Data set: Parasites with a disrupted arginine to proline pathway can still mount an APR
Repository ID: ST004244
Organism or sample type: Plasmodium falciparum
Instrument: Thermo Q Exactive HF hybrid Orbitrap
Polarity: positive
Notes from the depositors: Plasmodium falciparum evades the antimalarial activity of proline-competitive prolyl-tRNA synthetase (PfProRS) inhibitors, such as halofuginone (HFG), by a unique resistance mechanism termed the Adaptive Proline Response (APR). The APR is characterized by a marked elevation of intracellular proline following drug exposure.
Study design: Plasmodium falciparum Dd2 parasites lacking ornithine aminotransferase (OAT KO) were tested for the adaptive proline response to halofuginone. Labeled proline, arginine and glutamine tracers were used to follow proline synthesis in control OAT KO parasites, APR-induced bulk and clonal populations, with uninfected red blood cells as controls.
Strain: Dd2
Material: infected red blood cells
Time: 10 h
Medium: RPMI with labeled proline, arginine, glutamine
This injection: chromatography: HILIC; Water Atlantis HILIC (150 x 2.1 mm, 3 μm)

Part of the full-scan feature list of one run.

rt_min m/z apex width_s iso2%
2.76 170.117 8.1e5 2 -
2.76 216.196 5.3e5 7 -
2.78 172.133 6.6e5 3 -
2.80 195.088 1.3e6 4 -
2.80 170.117 8.8e5 3 -
2.81 179.128 8.5e5 5 -
2.81 652.152 7.0e5 14 -
2.82 102.128 8.4e5 7 -
2.82 158.027 1.4e6 1 -
2.82 74.096 5.2e5 8 -
2.83 172.133 4.8e5 11 -
2.83 125.091 1.6e6 1 -
2.83 199.189 7.2e5 2 -
2.84 195.088 1.2e6 1 -
2.85 196.170 4.3e6 12 -
2.85 251.185 9.8e5 13 -
2.86 158.027 1.1e6 2 -
2.86 100.076 3.7e6 1 -
2.86 195.088 1.1e6 2 -
2.87 618.182 4.2e5 14 -
2.87 669.179 3.1e6 13 -
2.87 671.175 9.9e5 13 -
2.88 179.128 9.3e5 9 -
2.88 216.085 8.0e5 1 -
2.88 118.065 6.2e5 1 -
2.89 670.182 1.3e6 14 -
2.89 195.088 1.0e6 1 -
2.89 377.045 7.8e5 10 -
2.90 158.027 1.5e6 3 -
2.90 141.000 5.2e5 32 -
2.90 357.058 9.4e5 13 -
2.90 102.128 6.9e5 2 -
2.90 113.035 6.2e5 3 -
2.91 216.085 9.1e5 28 -
2.92 267.097 1.7e6 3 -
2.92 171.149 5.4e5 2 -
2.93 120.045 1.0e6 3 -
2.93 100.075 4.0e6 2 -
2.93 193.143 7.6e5 8 -
2.93 113.034 6.7e5 2 -
2.94 171.149 5.0e5 4 -
2.94 74.096 4.5e5 4 -
2.95 158.027 1.2e6 4 -
2.95 125.091 1.6e6 1 -
2.96 113.035 5.6e5 2 -
2.97 267.097 3.2e6 3 -
2.97 195.088 1.1e6 4 -
2.97 309.226 5.0e5 14 -
2.98 250.987 3.9e6 4 -
2.98 100.076 3.8e6 3 -
2.98 265.003 1.2e6 2 -
3.00 199.188 7.6e5 3 -
3.01 102.128 7.8e5 2 -
3.01 171.149 4.7e5 2 -
3.02 158.027 1.3e6 2 -
3.03 196.169 4.0e6 2 -
3.03 250.987 3.9e6 4 -
3.03 127.050 1.1e6 4 -
3.03 265.003 1.3e6 4 -
3.05 74.060 8.8e5 9 -
3.05 74.096 4.2e5 2 -
3.06 141.000 4.6e5 3 -
3.07 171.149 4.9e5 3 -
3.07 196.169 4.3e6 5 -
3.07 100.075 3.9e6 1 -
3.07 187.225 5.6e5 33 -
3.08 195.088 1.3e6 7 -
3.08 100.076 3.7e6 1 -
3.08 165.112 8.5e5 6 -
3.08 102.128 7.1e5 3 -
3.09 127.050 1.3e6 4 -
3.12 192.051 1.5e6 4 -
3.12 141.000 4.8e5 2 -
3.12 171.149 4.7e5 4 -
3.13 100.076 3.9e6 3 -
3.14 250.987 4.1e6 3 -
3.14 196.170 4.0e6 3 -
3.14 120.045 2.5e6 10 -
3.14 127.050 1.4e6 4 -
3.14 340.046 5.1e5 44 -
3.14 165.112 8.6e5 4 -
3.15 74.060 4.8e5 1 -
3.16 195.088 1.2e6 2 -
3.17 100.075 3.8e6 1 -
3.17 118.065 6.5e5 20 -
3.19 100.076 4.0e6 2 -
3.19 127.050 1.4e6 3 -
3.19 630.191 6.8e5 10 -
3.19 171.149 4.4e5 3 -
3.19 113.035 2.4e6 1 -
3.19 102.128 6.7e5 13 -
3.19 683.194 4.2e5 12 27
3.20 192.051 2.8e6 5 -
3.20 195.088 1.2e6 3 -
3.22 250.987 4.2e6 7 -
3.22 192.052 3.4e6 2 -
3.22 113.035 2.8e6 4 -
3.22 127.050 1.3e6 1 -
3.22 347.123 8.1e5 9 -
3.22 338.049 6.7e5 43 -
3.22 245.076 6.0e5 9 -
3.22 100.076 4.1e6 1 -
3.22 118.065 6.0e5 6 -
3.23 141.000 5.4e5 7 -
3.23 74.096 5.0e5 10 -
3.24 127.050 1.2e6 3 -
3.24 195.088 1.1e6 1 -
3.25 120.045 1.7e6 2 -
3.26 196.170 4.1e6 7 -
3.26 195.088 1.1e6 2 -
3.26 100.076 3.6e6 1 -
3.27 199.188 7.3e5 3 -
3.28 100.075 3.8e6 2 -
3.29 192.051 8.5e5 2 -
3.29 196.170 3.9e6 6 -
3.31 195.088 1.0e6 5 -
3.31 74.352 8.1e5 1 -
3.32 158.027 1.2e6 3 -
3.32 171.149 4.3e5 33 -
3.33 118.065 5.9e5 3 -
3.33 158.027 1.2e6 2 -
3.34 100.076 3.4e6 2 -
3.34 74.352 9.9e5 3 -
3.36 195.088 7.3e5 2 -
3.36 125.090 1.4e6 1 -
3.36 199.189 5.8e5 2 -
3.37 74.463 4.4e5 6 -
3.38 158.027 1.3e6 3 -
3.40 196.169 3.6e6 2 -
3.40 100.075 3.3e6 4 -
3.40 74.352 1.2e6 5 -
3.40 195.088 7.3e5 9 -
3.41 653.141 1.4e6 14 -
3.42 216.085 8.5e5 5 -
3.44 615.183 1.6e6 20 -
3.44 654.148 2.9e6 22 -
3.44 632.170 7.9e5 30 -
3.44 619.185 7.2e5 20 -
3.44 199.188 6.6e5 10 -
3.44 650.157 6.3e5 22 -
3.45 158.027 1.3e6 4 -
3.46 667.184 3.2e6 26 -
3.46 74.352 1.4e6 8 -
3.46 655.152 1.3e6 26 -
3.46 657.202 5.9e5 15 10
3.46 154.042 5.7e5 11 -
3.46 74.463 5.5e5 5 -
3.46 74.574 4.6e5 11 -
3.46 154.044 4.1e5 11 -
3.46 74.574 4.0e5 11 -
3.47 216.085 8.5e5 7 -
3.48 158.027 1.4e6 3 -
3.51 196.169 3.5e6 2 -
3.52 74.463 5.2e5 3 -
3.52 118.065 6.3e5 5 -
3.52 141.000 5.1e5 18 -
3.53 100.075 3.5e6 2 -
3.53 74.352 1.4e6 6 -
3.53 158.027 1.3e6 1 -
3.53 668.146 6.9e5 20 -
3.53 74.574 4.3e5 17 -
3.53 196.170 3.4e6 2 -
3.55 74.464 5.3e5 4 -
3.55 669.152 4.7e5 9 -
3.56 114.091 4.1e6 1 -
3.56 195.088 8.0e5 3 -
3.58 100.075 3.3e6 3 -
3.59 196.169 3.5e6 3 1
3.60 118.065 5.9e5 3 -
3.61 74.352 1.1e6 9 -
3.61 685.173 4.7e5 31 -
3.62 74.352 1.2e6 11 -
3.63 158.027 1.3e6 8 -
3.63 216.085 7.8e5 8 -
3.63 141.000 5.2e5 6 -
3.63 196.169 3.2e6 1 -
3.65 100.075 3.2e6 2 -
3.65 195.088 8.5e5 3 -
3.66 196.169 3.8e6 2 -
3.66 100.075 3.5e6 1 -
3.68 196.169 3.8e6 3 -
3.69 666.132 7.0e5 27 -
3.69 697.210 5.6e5 18 -
3.69 141.000 4.7e5 5 -
3.69 667.140 9.3e5 30 -
3.70 158.027 1.4e6 3 -
3.70 118.065 7.0e5 7 -
3.71 125.090 1.0e6 2 -
3.71 195.088 1.0e6 2 -
3.72 74.352 9.4e5 5 -
3.73 196.169 3.7e6 1 -
3.74 100.076 3.8e6 7 -
3.74 115.095 2.6e6 7 -
3.76 674.133 6.6e5 15 -
3.76 158.027 8.9e5 2 -
3.78 158.027 1.2e6 2 -
3.78 141.000 4.5e5 3 -
3.79 195.088 1.1e6 2 -
3.79 102.128 4.9e5 9 -
3.79 100.076 3.9e6 1 -
3.79 196.170 3.9e6 2 -
3.79 199.188 7.7e5 2 -
3.81 158.027 1.3e6 2 -
3.81 216.085 9.2e5 9 -
3.81 125.090 1.4e6 1 -
3.81 195.088 9.9e5 1 -
3.82 100.075 3.8e6 3 -
3.84 158.027 1.0e6 3 -
3.84 196.170 3.8e6 1 -
3.84 195.088 1.1e6 6 -
3.85 196.170 3.9e6 9 -
3.86 100.075 3.8e6 3 -
3.87 123.055 3.5e6 1 -
3.88 187.225 1.2e6 6 -
3.89 199.188 7.5e5 7 -
3.90 250.987 1.2e6 8 -
3.90 197.173 5.3e5 29 -
3.90 158.027 1.3e6 3 -
3.91 187.225 1.2e6 2 -
3.91 102.128 4.1e5 7 -
3.91 195.088 1.1e6 6 -
3.92 195.088 9.6e5 1 -
3.93 100.076 3.8e6 3 -
3.93 114.091 2.6e6 3 -
3.94 216.085 9.7e5 3 -
3.94 158.027 1.4e6 4 -
3.96 141.000 4.7e5 2 -
3.96 151.096 1.0e6 2 -
3.96 668.147 6.2e5 8 -
3.98 100.076 3.6e6 2 -
3.98 114.091 1.7e6 6 -
3.98 151.096 1.6e6 1 -
3.98 141.000 4.8e5 1 -
3.99 632.170 1.5e6 6 8
3.99 685.173 1.2e6 5 24
4.00 158.027 1.5e6 3 -
4.02 196.169 3.8e6 3 -
4.02 125.090 1.5e6 4 -
4.03 216.085 9.0e5 5 -
4.04 692.227 1.7e6 4 -
4.04 745.231 1.1e6 4 28
4.05 125.090 1.3e6 1 -
4.08 151.096 2.2e6 7 -
4.08 114.091 8.6e5 2 -
4.09 194.067 9.9e5 5 -
4.09 199.188 6.9e5 2 -
4.11 151.096 2.2e6 5 -
4.11 199.188 6.8e5 6 -
4.11 100.076 3.4e6 2 -
4.12 187.225 1.6e6 1 -
4.12 114.091 6.3e5 3 -
4.12 194.067 1.1e6 7 -
4.13 158.027 1.4e6 6 -
4.13 141.000 5.2e5 3 -
4.14 195.088 7.9e5 4 -
4.15 125.091 1.2e6 1 -
4.15 139.050 7.7e5 1 -
4.16 196.169 3.4e6 1 -
4.16 195.088 8.0e5 6 -
4.16 141.000 4.2e5 2 -
4.16 158.027 1.1e6 2 -
4.17 100.076 3.2e6 1 -
4.17 199.189 5.9e5 1 -
4.17 114.091 5.1e5 3 -
4.18 139.050 1.9e6 2 -
4.19 100.076 3.4e6 4 -
4.19 125.090 1.3e6 3 -
4.19 141.000 4.2e5 2 -
4.19 139.050 2.5e6 1 -
4.19 250.987 1.6e6 21 -
4.20 279.093 1.0e6 19 -
4.20 265.003 6.8e5 56 -
4.21 177.043 4.9e5 3 -
4.21 187.225 2.2e6 2 -
4.22 158.027 1.3e6 2 -
4.23 121.040 1.8e6 8 -
4.23 139.050 2.9e6 2 -
4.23 664.197 5.6e5 4 9
4.24 195.088 6.4e5 3 -
4.25 158.027 1.4e6 4 -
4.25 118.065 6.4e5 30 -
4.25 141.000 5.4e5 4 -
4.25 130.159 4.5e5 8 -
4.26 100.075 3.3e6 4 -
4.27 672.161 4.1e5 6 -
4.28 250.987 1.3e6 3 -
4.28 179.040 4.9e5 16 -
4.29 618.154 2.0e6 6 8
4.29 654.132 1.4e6 6 35
4.29 671.158 9.8e5 6 -
4.30 196.169 3.1e6 1 -
4.30 141.000 5.6e5 2 -
4.31 216.085 1.0e6 16 -
4.31 664.160 1.5e6 5 8
4.31 717.163 8.8e5 5 32
4.31 177.043 5.3e5 3 -
4.31 700.136 5.1e5 5 35
4.32 196.169 3.3e6 1 -
4.32 195.123 1.9e6 2 -
4.33 177.043 5.0e5 1 -
4.35 250.987 1.2e6 31 -
4.35 177.043 6.1e5 2 -
4.36 196.169 3.4e6 2 -
4.36 100.075 3.3e6 5 -
4.37 141.000 6.7e5 5 -
4.38 196.170 3.4e6 2 -
4.38 118.065 9.2e5 9 -
4.38 177.043 6.2e5 1 -
4.38 179.040 6.2e5 18 -
4.39 100.076 3.2e6 1 -
4.41 130.159 1.3e6 3 -
4.41 216.085 1.1e6 6 -
4.41 650.181 4.2e6 4 8
4.41 703.184 2.1e6 4 28
4.41 686.157 4.3e5 3 34
4.42 187.225 3.7e6 2 -
4.42 299.099 8.6e5 7 -
4.42 648.165 4.5e5 6 -
4.42 195.123 3.1e6 10 -
4.44 196.170 3.4e6 3 -
4.44 130.159 1.2e6 2 -
4.44 125.090 1.1e6 1 -
4.44 158.027 2.5e6 11 -
4.44 216.085 1.4e6 4 -
4.44 141.000 8.7e5 4 -
4.46 314.091 3.8e6 5 1
4.46 136.062 7.7e5 3 -
4.46 177.043 5.2e5 6 -
4.46 130.159 1.4e6 1 -
4.48 118.065 9.9e5 4 -
4.48 202.216 5.6e5 10 -
4.49 100.076 3.5e6 3 -
4.49 196.170 3.4e6 2 -
4.49 125.090 1.1e6 6 -
4.50 100.076 3.3e6 1 -
4.50 216.085 1.4e6 1 -
4.51 141.000 9.1e5 3 -
4.52 196.170 3.4e6 2 -
4.52 130.159 1.9e6 3 -
4.54 196.170 3.4e6 2 -
4.54 130.159 1.9e6 1 -
4.55 100.075 3.4e6 3 -
4.55 125.090 1.0e6 3 -
4.55 199.188 6.6e5 3 -
4.55 202.216 6.6e5 3 -
4.56 196.169 3.5e6 2 -
4.56 130.159 2.0e6 1 -
4.57 158.027 2.9e6 1 -
4.57 216.085 1.7e6 2 -
4.58 202.216 6.8e5 2 -
4.59 100.075 3.4e6 3 -
4.59 199.188 6.9e5 3 -
4.59 141.000 1.1e6 5 -
4.60 158.027 3.2e6 6 -
4.60 130.159 2.3e6 3 -
4.61 202.216 7.5e5 2 -
4.62 118.065 1.2e6 3 -
4.63 214.093 4.5e5 2 -
4.63 196.169 3.1e6 1 -
4.64 130.159 2.4e6 2 -
4.65 130.159 2.5e6 2 -
4.65 141.000 1.0e6 2 -
4.66 196.169 3.2e6 2 -
4.67 550.628 9.9e5 2 10
4.68 216.085 1.7e6 6 -
4.68 141.000 1.0e6 2 -
4.68 118.065 1.2e6 2 -
4.69 625.518 6.4e5 5 -
4.69 139.050 2.0e6 3 -
4.69 522.597 6.5e5 2 9
4.69 196.169 3.0e6 2 -
4.69 627.534 4.3e5 4 -
4.70 599.503 1.8e6 4 -
4.71 141.000 1.1e6 2 -
4.71 339.288 4.9e5 6 -
4.72 139.050 1.9e6 3 -
4.72 202.216 1.1e6 2 -
4.72 195.088 6.7e5 15 -
4.72 602.522 1.8e6 4 -
4.73 225.098 9.0e5 8 -
4.73 130.159 3.4e6 2 -
4.73 130.050 4.6e5 11 -
4.74 575.502 2.5e6 4 -
4.74 118.065 1.3e6 4 -
4.74 573.487 8.7e5 4 -
4.74 216.085 1.7e6 1 -
4.75 186.216 6.2e5 8 -
4.76 141.000 1.0e6 1 -
4.76 158.027 2.7e6 2 -
4.76 313.273 1.9e6 8 -
4.76 216.085 1.6e6 2 -
4.76 150.055 4.4e5 5 -
4.76 341.304 4.1e5 8 -
4.76 100.075 2.6e6 1 -
4.76 188.228 5.5e5 1 -
4.77 130.159 3.9e6 3 -
4.77 196.169 3.1e6 4 -
4.78 605.550 7.4e5 6 -
4.79 196.169 3.1e6 1 -
4.79 202.216 1.3e6 4 -
